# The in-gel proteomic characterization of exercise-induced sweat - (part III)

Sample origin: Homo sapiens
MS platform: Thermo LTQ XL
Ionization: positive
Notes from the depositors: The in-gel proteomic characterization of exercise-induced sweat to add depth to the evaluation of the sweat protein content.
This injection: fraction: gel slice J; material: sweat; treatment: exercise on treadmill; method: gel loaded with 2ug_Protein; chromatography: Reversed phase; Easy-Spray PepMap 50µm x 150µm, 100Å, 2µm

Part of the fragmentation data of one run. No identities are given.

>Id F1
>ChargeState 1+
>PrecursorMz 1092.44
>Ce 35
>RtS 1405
# Peak m/z	I
341.35	15
358.29	37
456.24	12
473.31	64
504.49	15
505.39	28
588.40	23
618.30	20
620.43	14
664.30	13
672.33	13
689.28	14
717.31	22
731.42	21
735.37	20
748.42	45
760.30	18
814.46	22
831.51	28
832.35	61
849.31	50
861.49	55
946.49	12
983.51	16
1001.50	74
1057.61	38
1074.53	100
1075.56	98
$$$$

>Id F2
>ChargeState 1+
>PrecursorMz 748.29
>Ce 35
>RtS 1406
# Peak m/z	I
226.13	7
244.16	16
272.13	15
276.10	7
312.15	11
341.34	16
358.26	28
391.22	12
403.06	95
404.05	14
456.29	13
460.26	10
473.38	100
474.18	31
477.35	9
487.18	14
488.27	11
501.53	14
502.16	81
503.18	18
505.21	47
585.30	8
601.23	10
602.29	10
713.42	15
729.63	15
730.58	55
731.44	95
$$$$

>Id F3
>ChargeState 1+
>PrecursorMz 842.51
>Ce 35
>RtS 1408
# Peak m/z	I
254.17	6
255.18	14
272.15	15
282.12	5
306.13	5
320.19	6
353.13	10
368.34	6
385.32	7
422.37	5
436.23	44
454.29	19
472.37	12
482.24	6
507.53	5
508.43	5
535.29	27
553.37	22
571.47	13
672.62	7
762.91	6
763.64	5
780.60	8
798.62	71
807.61	7
812.62	16
824.64	100
825.66	14
$$$$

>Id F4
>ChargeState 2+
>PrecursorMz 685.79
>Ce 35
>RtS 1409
# Peak m/z	I
244.24	12
247.15	11
265.18	12
318.16	14
358.36	18
473.28	24
500.27	9
518.33	23
553.84	58
588.43	36
591.22	14
604.33	13
609.31	11
668.23	20
676.90	30
748.37	39
762.44	100
763.76	21
861.53	36
875.51	59
898.47	14
1013.46	16
1018.53	10
1035.53	69
1106.59	88
1109.52	11
1110.49	11
1127.71	13
$$$$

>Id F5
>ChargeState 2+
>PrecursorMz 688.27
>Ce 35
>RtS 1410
# Peak m/z	I
237.08	9
244.13	8
247.09	10
265.09	13
318.16	15
358.28	10
431.29	5
473.35	12
555.14	6
556.33	17
588.38	26
606.87	6
610.30	15
628.24	13
649.17	5
670.59	11
678.73	11
679.50	10
748.38	87
788.36	5
861.52	53
903.36	8
1018.53	8
1040.50	66
1111.52	100
1114.58	6
1115.56	6
1132.60	8
$$$$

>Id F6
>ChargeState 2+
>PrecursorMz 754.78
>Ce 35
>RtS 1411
# Peak m/z	I
244.18	13
246.99	11
318.26	14
358.24	20
473.38	50
587.35	11
588.45	30
622.86	92
623.67	10
648.24	13
673.39	14
726.38	11
730.41	10
731.39	20
732.69	10
736.47	78
737.43	49
743.19	11
745.86	22
861.58	100
1151.45	22
1173.62	61
1244.09	11
1244.72	73
1247.29	16
1265.46	14
1299.78	13
1355.57	15
$$$$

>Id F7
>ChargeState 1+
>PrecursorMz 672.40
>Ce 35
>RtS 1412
# Peak m/z	I
212.16	5
255.10	37
270.13	6
272.20	13
288.14	4
368.34	3
383.14	5
385.28	5
454.41	4
455.40	3
472.38	6
571.45	3
593.42	6
610.58	4
611.48	3
619.49	3
628.50	100
630.46	2
636.52	2
637.47	7
638.49	4
642.50	7
654.45	35
655.56	18
$$$$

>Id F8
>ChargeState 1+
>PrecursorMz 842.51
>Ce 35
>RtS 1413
# Peak m/z	I
254.21	6
255.21	13
272.23	13
282.01	7
306.28	5
320.34	6
353.11	8
368.35	5
385.45	6
422.37	5
436.19	43
454.25	18
472.40	12
482.46	5
508.39	7
535.35	24
553.36	23
571.49	14
672.54	6
762.76	5
780.61	11
798.64	69
800.58	5
806.67	5
807.65	6
812.69	17
824.66	100
825.72	16
$$$$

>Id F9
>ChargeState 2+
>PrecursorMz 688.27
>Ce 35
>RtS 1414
# Peak m/z	I
237.13	10
244.22	9
247.09	12
265.07	14
318.26	13
358.24	12
473.38	16
555.46	8
556.31	14
588.40	25
606.96	8
610.28	17
628.23	15
633.84	6
670.53	16
678.59	13
679.36	14
748.42	89
861.50	66
903.43	7
1018.43	12
1039.93	8
1040.53	64
1109.55	7
1110.92	7
1111.57	100
1132.51	11
1222.59	6
$$$$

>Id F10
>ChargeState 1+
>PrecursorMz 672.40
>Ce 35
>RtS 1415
# Peak m/z	I
212.09	5
255.17	38
270.12	6
272.16	12
288.12	4
368.34	4
383.12	3
385.43	4
454.36	3
455.39	3
472.30	6
571.62	3
593.50	6
610.54	5
611.46	3
619.50	3
628.49	100
630.43	2
636.70	2
637.48	7
638.45	3
642.48	6
654.52	33
655.48	18
$$$$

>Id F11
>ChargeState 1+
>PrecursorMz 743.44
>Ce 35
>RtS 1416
# Peak m/z	I
254.16	5
255.28	29
272.13	17
320.17	22
337.11	18
341.30	5
355.08	5
359.23	4
368.29	5
385.40	5
408.21	4
409.26	4
426.27	4
436.19	21
454.24	15
466.31	8
472.41	11
571.43	7
654.54	4
664.56	8
681.49	9
699.56	62
707.51	7
708.50	6
713.54	11
724.96	27
725.61	100
726.63	15
$$$$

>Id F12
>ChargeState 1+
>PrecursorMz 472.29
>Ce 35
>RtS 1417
# Peak m/z	I
140.04	8
158.12	9
175.11	19
194.01	2
212.07	14
230.05	3
254.42	16
255.18	100
272.21	40
280.22	6
324.22	2
385.31	3
393.25	3
425.29	2
430.43	2
436.32	4
437.31	3
442.36	18
454.31	17
455.28	7
$$$$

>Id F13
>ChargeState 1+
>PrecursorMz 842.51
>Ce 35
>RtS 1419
# Peak m/z	I
254.06	6
255.23	13
272.18	14
282.10	7
320.14	5
353.11	8
368.28	6
385.34	6
422.24	7
436.17	49
454.27	19
472.35	12
482.46	5
508.36	5
535.37	26
553.36	23
571.50	14
654.48	5
672.47	7
762.84	6
780.56	10
798.58	70
806.56	5
807.60	6
812.69	14
823.57	5
824.61	100
825.60	16
$$$$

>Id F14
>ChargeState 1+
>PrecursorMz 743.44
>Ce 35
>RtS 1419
# Peak m/z	I
254.14	6
255.13	22
272.21	15
320.11	18
326.33	3
337.10	15
341.31	4
355.27	4
368.33	4
385.26	5
408.26	5
409.29	3
436.24	18
444.29	3
454.24	12
466.34	7
472.40	7
571.60	4
654.57	4
664.55	6
681.49	7
699.55	53
707.58	7
708.52	4
713.63	9
724.40	6
725.56	100
726.63	14
$$$$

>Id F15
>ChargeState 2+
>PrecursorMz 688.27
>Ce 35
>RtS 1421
# Peak m/z	I
237.10	14
247.03	12
264.99	13
318.07	16
358.24	17
473.35	23
554.94	11
556.08	29
588.52	22
610.37	13
628.38	15
633.59	14
663.94	18
669.64	12
670.56	18
678.53	33
679.43	22
748.41	100
829.63	26
861.45	60
1018.16	11
1038.61	10
1040.00	16
1040.60	57
1108.85	12
1109.64	16
1110.72	10
1111.52	99
$$$$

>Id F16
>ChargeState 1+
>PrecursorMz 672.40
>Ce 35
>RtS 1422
# Peak m/z	I
212.17	5
255.19	39
270.21	6
272.17	12
288.19	4
368.29	5
383.13	4
385.41	5
454.21	4
455.22	2
472.34	5
571.50	3
593.41	6
610.54	6
611.59	3
619.57	4
628.55	100
636.63	2
637.57	7
638.51	3
642.51	6
653.92	3
654.58	34
655.64	16
$$$$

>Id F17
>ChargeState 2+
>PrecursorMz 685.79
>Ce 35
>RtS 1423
# Peak m/z	I
244.15	14
247.20	12
318.10	14
358.26	17
473.38	27
518.42	23
553.86	54
588.38	32
591.25	16
604.33	12
660.83	30
667.82	13
668.44	12
676.74	31
748.44	38
762.40	100
763.64	21
765.62	19
825.80	39
861.46	31
874.98	15
875.59	47
898.47	12
1013.44	15
1035.53	69
1105.97	18
1106.61	76
1127.46	16
$$$$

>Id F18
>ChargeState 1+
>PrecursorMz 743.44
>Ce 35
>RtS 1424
# Peak m/z	I
255.05	28
272.17	15
320.18	18
337.11	13
341.28	4
355.14	5
359.20	3
368.32	4
385.29	6
408.22	4
409.31	3
426.31	3
436.23	18
454.31	12
466.32	7
472.36	8
571.48	5
654.47	4
664.48	5
681.51	7
699.50	52
701.64	3
707.45	6
708.57	5
713.58	7
724.55	8
725.56	100
726.54	14
$$$$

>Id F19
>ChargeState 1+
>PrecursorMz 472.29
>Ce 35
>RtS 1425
# Peak m/z	I
140.02	7
158.07	9
175.08	18
212.08	12
230.20	2
255.08	100
272.22	37
280.32	5
385.32	2
393.33	3
436.32	3
437.31	3
442.38	16
454.31	18
455.43	7
$$$$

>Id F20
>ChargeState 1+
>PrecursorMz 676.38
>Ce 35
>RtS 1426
# Peak m/z	I
222.08	16
240.00	24
243.21	16
258.16	73
270.00	64
276.14	68
287.47	15
288.24	31
354.22	16
371.26	19
373.19	20
383.30	17
389.32	80
399.14	25
401.16	36
417.08	16
484.37	22
485.41	22
494.30	30
501.95	20
502.55	74
512.39	62
530.37	56
628.56	22
631.45	25
657.57	27
658.42	100
666.81	15
$$$$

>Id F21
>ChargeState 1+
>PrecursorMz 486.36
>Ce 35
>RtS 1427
# Peak m/z	I
147.12	11
197.14	6
199.10	16
225.24	2
227.09	51
242.13	21
243.13	3
260.17	100
295.09	10
340.18	8
373.31	12
467.23	2
468.20	7
$$$$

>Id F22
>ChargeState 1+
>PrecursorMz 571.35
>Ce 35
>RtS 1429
# Peak m/z	I
175.10	4
212.15	11
254.32	7
255.13	63
272.15	24
282.26	2
296.28	3
341.28	4
351.24	4
354.21	9
368.29	14
385.43	7
437.48	2
454.35	6
455.44	3
456.35	4
472.37	4
525.42	3
526.41	2
535.35	10
536.42	5
537.55	4
541.42	15
552.48	12
553.46	100
554.45	26
561.86	25
563.00	2
$$$$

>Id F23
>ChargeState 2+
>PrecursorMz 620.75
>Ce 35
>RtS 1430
# Peak m/z	I
192.10	10
237.03	9
247.26	3
265.10	15
318.18	4
358.38	4
473.27	6
488.54	2
539.34	4
588.55	3
590.22	3
598.31	4
602.50	4
603.40	9
606.85	12
611.03	4
611.90	38
723.39	9
768.43	3
865.40	2
883.37	3
905.48	19
964.39	3
976.49	100
997.62	5
1068.50	4
1077.66	7
1087.46	5
$$$$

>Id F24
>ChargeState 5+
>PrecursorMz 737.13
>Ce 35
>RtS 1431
# Peak m/z	I
513.43	3
678.45	5
681.97	100
720.50	16
723.83	3
777.71	3
795.55	3
822.86	2
852.13	51
960.11	7
960.77	3
964.66	3
$$$$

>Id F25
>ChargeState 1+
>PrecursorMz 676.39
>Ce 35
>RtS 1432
# Peak m/z	I
240.12	19
243.14	19
258.22	79
270.01	62
276.12	47
288.03	40
354.08	17
356.26	16
371.28	12
372.18	13
373.20	23
383.18	14
389.33	66
399.31	29
401.24	42
417.12	17
467.40	16
484.23	20
485.29	19
494.23	26
502.33	91
512.36	54
530.36	47
628.51	27
631.54	22
640.47	19
657.66	24
658.53	100
$$$$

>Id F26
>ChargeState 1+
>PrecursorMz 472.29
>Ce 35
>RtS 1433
# Peak m/z	I
140.13	7
158.07	8
175.14	18
212.16	12
230.19	3
255.15	100
272.23	36
280.29	5
385.28	3
393.31	3
436.27	4
437.28	3
442.37	16
454.30	17
455.27	8
$$$$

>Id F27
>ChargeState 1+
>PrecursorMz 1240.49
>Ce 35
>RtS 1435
# Peak m/z	I
358.29	4
473.40	12
706.36	3
723.47	3
825.48	4
847.30	4
849.37	6
865.28	4
866.40	5
867.36	6
883.37	4
884.47	3
905.45	11
961.51	5
962.38	10
976.49	9
979.53	10
980.54	10
997.44	9
1077.57	3
1156.63	3
1187.67	4
1196.70	5
1204.68	10
1205.61	8
1212.56	6
1222.61	100
1223.71	13
$$$$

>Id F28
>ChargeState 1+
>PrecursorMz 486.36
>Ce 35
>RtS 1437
# Peak m/z	I
147.12	9
197.16	7
199.06	17
227.05	50
242.13	23
243.18	3
260.21	100
295.14	11
340.11	9
373.32	11
468.24	7
469.15	2
$$$$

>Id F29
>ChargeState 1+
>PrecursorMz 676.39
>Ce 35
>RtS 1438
# Peak m/z	I
222.06	14
240.20	21
243.08	14
258.05	65
270.04	57
276.28	59
287.92	37
354.10	14
356.31	13
371.19	18
373.27	17
383.19	16
389.14	72
399.12	21
401.22	35
467.33	15
484.43	16
485.34	18
494.24	22
502.40	69
512.36	59
530.44	41
623.65	12
628.49	22
631.49	14
640.41	13
657.43	17
658.40	100
$$$$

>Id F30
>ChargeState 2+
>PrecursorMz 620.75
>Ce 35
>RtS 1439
# Peak m/z	I
192.28	9
226.18	13
227.11	6
237.19	17
244.18	29
245.08	18
247.27	6
265.07	12
357.38	18
358.43	32
473.15	14
474.34	6
564.56	6
576.35	7
579.50	7
588.36	8
598.04	7
601.87	8
602.50	28
603.41	16
606.94	22
611.16	11
612.04	38
775.01	10
905.44	32
964.56	6
976.46	100
997.44	15
$$$$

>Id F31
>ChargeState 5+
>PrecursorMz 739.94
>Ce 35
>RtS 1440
# Peak m/z	I
244.37	4
269.11	5
358.31	5
469.32	5
473.33	4
474.37	4
497.24	5
513.42	100
514.39	16
529.22	7
588.32	6
593.49	5
611.06	4
625.50	4
641.90	5
649.22	4
684.98	7
686.31	5
688.93	4
704.37	4
707.56	4
709.39	6
712.78	9
718.05	9
721.58	24
722.57	24
731.11	12
732.01	4
$$$$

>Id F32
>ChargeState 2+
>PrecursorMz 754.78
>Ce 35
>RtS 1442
# Peak m/z	I
244.19	9
318.23	11
358.41	11
473.45	18
587.39	20
588.43	26
591.25	11
609.25	10
622.85	83
627.56	14
673.35	11
737.01	21
737.63	14
738.68	7
745.87	8
861.65	8
900.40	100
1013.52	66
1036.46	10
1133.38	7
1151.38	14
1156.52	9
1173.51	61
1244.55	65
1247.45	7
1248.43	8
1265.57	14
1355.59	8
$$$$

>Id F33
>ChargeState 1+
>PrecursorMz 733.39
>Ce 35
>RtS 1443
# Peak m/z	I
226.14	11
234.07	5
244.22	50
245.15	27
262.10	51
318.26	4
339.25	2
342.04	12
343.23	3
357.23	18
358.53	3
359.17	22
360.13	7
377.17	100
445.21	3
461.70	2
462.32	16
472.29	13
473.24	5
490.18	30
587.35	3
619.43	3
698.41	7
715.63	16
716.51	63
$$$$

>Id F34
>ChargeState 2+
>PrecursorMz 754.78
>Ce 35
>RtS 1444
# Peak m/z	I
327.13	3
379.32	6
399.13	33
473.33	3
484.32	3
512.25	11
530.32	5
587.43	3
588.50	3
609.36	6
610.35	12
622.91	10
627.38	100
720.42	3
736.60	3
737.50	15
738.47	42
900.37	13
1013.50	8
1173.50	8
1244.58	7
$$$$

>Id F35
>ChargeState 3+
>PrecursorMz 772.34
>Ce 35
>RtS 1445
# Peak m/z	I
493.35	7
494.28	10
500.28	8
501.32	13
528.38	12
529.27	17
626.38	4
627.46	4
643.41	7
644.42	29
647.41	3
674.13	6
679.93	71
680.74	4
736.62	3
737.42	10
738.38	4
753.77	3
754.60	31
755.71	100
791.68	6
805.44	3
835.29	14
870.76	8
906.39	6
1019.40	9
$$$$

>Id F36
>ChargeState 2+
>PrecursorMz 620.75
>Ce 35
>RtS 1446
# Peak m/z	I
192.13	9
226.11	14
227.26	8
237.19	10
244.22	43
245.22	28
247.23	3
265.19	12
318.21	4
357.32	18
358.28	28
473.34	9
474.37	5
539.46	4
588.37	3
602.44	17
603.38	9
606.91	12
611.94	43
723.48	7
768.43	3
905.44	21
964.58	3
976.48	100
977.54	7
997.25	3
1077.60	6
1087.52	5
$$$$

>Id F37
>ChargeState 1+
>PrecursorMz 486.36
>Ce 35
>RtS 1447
# Peak m/z	I
147.14	11
197.16	7
199.20	16
225.18	2
227.06	51
242.18	22
243.21	4
260.21	100
295.22	11
340.28	8
373.38	12
468.38	3
$$$$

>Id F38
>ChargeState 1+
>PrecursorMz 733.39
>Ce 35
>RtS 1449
# Peak m/z	I
226.13	11
234.15	6
244.22	48
245.23	24
262.04	51
318.16	4
342.12	11
343.15	2
357.27	18
359.13	20
360.12	9
377.20	100
445.30	3
462.18	18
472.32	11
473.18	4
474.31	3
490.29	28
587.31	3
619.36	3
698.43	7
715.60	14
716.44	64
$$$$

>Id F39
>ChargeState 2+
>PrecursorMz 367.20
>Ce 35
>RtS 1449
# Peak m/z	I
224.27	2
226.23	3
234.14	45
244.13	24
261.32	2
262.07	36
270.29	7
310.22	3
329.12	6
337.65	7
349.63	23
350.30	67
357.30	8
358.63	56
377.15	4
472.30	100
473.20	7
490.32	6
619.49	11
629.41	50
$$$$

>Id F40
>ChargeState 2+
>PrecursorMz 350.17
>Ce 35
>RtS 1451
# Peak m/z	I
129.03	13
130.06	5
147.14	8
226.15	8
244.14	21
245.12	3
315.08	3
325.15	4
326.15	2
327.40	4
332.21	2
339.27	3
341.21	22
342.00	6
343.08	100
344.20	8
357.33	19
358.39	3
428.24	9
456.18	32
457.25	3
509.37	2
553.29	4
571.29	5
$$$$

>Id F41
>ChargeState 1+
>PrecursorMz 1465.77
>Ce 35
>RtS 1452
# Peak m/z	I
659.88	13
735.61	14
883.56	11
918.61	11
1219.59	13
1245.07	12
1308.53	10
1326.64	21
1333.49	18
1336.77	18
1352.51	19
1355.52	10
1356.33	20
1380.90	13
1384.90	18
1394.84	11
1397.33	28
1400.08	15
1401.73	15
1403.45	19
1411.06	16
1420.22	46
1420.98	11
1421.67	35
1423.86	16
1429.74	31
1446.85	94
1447.79	100
$$$$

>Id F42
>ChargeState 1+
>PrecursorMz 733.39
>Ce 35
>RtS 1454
# Peak m/z	I
226.15	10
234.18	4
244.23	48
245.24	24
262.10	48
318.25	4
342.18	11
357.29	17
359.16	20
360.15	8
377.19	100
445.29	3
462.18	16
472.30	12
473.23	3
474.26	2
490.22	27
587.32	3
619.44	3
698.48	6
715.65	14
716.51	61
$$$$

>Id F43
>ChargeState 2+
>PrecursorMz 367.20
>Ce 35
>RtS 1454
# Peak m/z	I
217.11	3
224.28	2
226.11	3
234.11	43
244.23	25
262.08	40
270.21	6
310.27	4
329.18	6
337.62	8
350.14	94
357.29	10
358.62	55
377.18	5
472.34	100
473.27	7
490.18	7
619.52	10
629.40	54
$$$$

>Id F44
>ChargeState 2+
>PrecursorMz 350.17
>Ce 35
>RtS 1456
# Peak m/z	I
129.09	12
130.08	5
147.05	8
226.19	8
244.16	19
245.14	3
315.08	3
325.14	4
327.32	3
332.25	2
339.27	3
341.39	22
343.16	100
344.20	6
357.30	20
358.30	2
428.30	7
456.14	30
457.23	3
509.32	2
553.31	4
571.39	4
$$$$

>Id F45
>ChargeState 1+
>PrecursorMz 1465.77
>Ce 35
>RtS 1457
# Peak m/z	I
734.36	11
787.64	15
789.02	17
915.34	12
1142.61	14
1148.25	10
1240.99	9
1253.77	10
1295.72	10
1308.87	15
1326.93	11
1332.18	10
1367.39	15
1370.36	14
1392.68	9
1394.65	15
1402.68	30
1419.85	18
1420.59	48
1421.51	49
1429.01	26
1429.86	13
1430.96	22
1435.66	11
1443.57	20
1446.59	43
1447.72	100
1448.69	15
$$$$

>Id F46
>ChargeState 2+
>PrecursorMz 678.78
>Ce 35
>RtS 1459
# Peak m/z	I
244.19	11
247.14	10
265.09	8
318.10	12
358.25	15
473.36	20
496.15	8
511.31	11
546.79	39
588.32	25
591.33	15
597.32	12
609.29	12
660.77	10
661.51	8
669.85	17
748.43	100
861.48	76
884.41	13
981.59	7
999.41	14
1004.54	13
1021.54	57
1092.52	86
1093.69	6
1095.46	7
1096.48	7
1113.48	13
$$$$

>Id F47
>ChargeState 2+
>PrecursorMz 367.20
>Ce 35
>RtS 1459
# Peak m/z	I
217.18	2
224.23	2
226.13	2
234.15	42
244.19	24
262.08	40
270.24	6
310.21	5
329.09	6
337.71	8
349.45	19
350.26	80
357.34	10
358.59	56
377.30	6
472.32	100
473.27	5
490.14	7
619.44	11
629.41	52
$$$$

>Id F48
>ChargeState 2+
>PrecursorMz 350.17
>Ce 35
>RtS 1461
# Peak m/z	I
129.05	12
130.05	5
147.05	8
226.18	8
244.18	20
245.07	3
309.11	2
315.03	3
325.05	4
327.20	3
332.29	3
339.27	3
341.38	24
343.12	100
344.12	8
357.33	18
358.40	2
428.22	8
456.19	29
457.31	3
509.34	2
553.33	3
571.31	4
$$$$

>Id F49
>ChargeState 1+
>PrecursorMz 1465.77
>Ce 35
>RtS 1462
# Peak m/z	I
555.40	6
787.43	8
807.79	7
828.07	6
1031.34	6
1063.44	6
1094.78	8
1298.74	6
1311.80	11
1326.35	8
1340.25	7
1357.67	9
1374.77	6
1394.85	8
1398.90	13
1402.58	9
1403.65	10
1405.05	6
1419.63	6
1420.76	29
1421.56	30
1422.55	7
1429.61	15
1437.60	8
1442.51	8
1446.72	41
1447.62	100
1448.69	9
$$$$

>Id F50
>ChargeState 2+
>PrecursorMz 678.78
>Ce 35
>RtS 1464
# Peak m/z	I
237.18	7
244.28	9
247.07	8
265.14	9
318.28	9
358.25	14
473.31	21
496.21	8
511.40	11
546.79	39
588.37	27
591.33	15
597.35	12
609.42	10
660.72	11
661.43	8
669.86	21
748.41	100
861.47	74
884.35	13
981.37	7
999.40	11
1004.60	8
1021.55	51
1092.56	87
1095.40	7
1096.44	7
1113.51	11
$$$$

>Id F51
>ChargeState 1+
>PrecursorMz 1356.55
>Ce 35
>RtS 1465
# Peak m/z	I
473.48	18
588.50	12
664.35	6
731.45	9
748.37	21
751.44	7
861.47	12
884.51	11
963.47	8
981.41	16
999.53	19
1004.48	14
1021.54	15
1077.78	8
1078.58	15
1092.58	24
1095.44	18
1096.47	19
1113.47	27
1193.59	8
1247.64	6
1265.76	29
1312.66	13
1320.73	8
1321.61	16
1338.06	11
1338.68	100
1339.72	43
$$$$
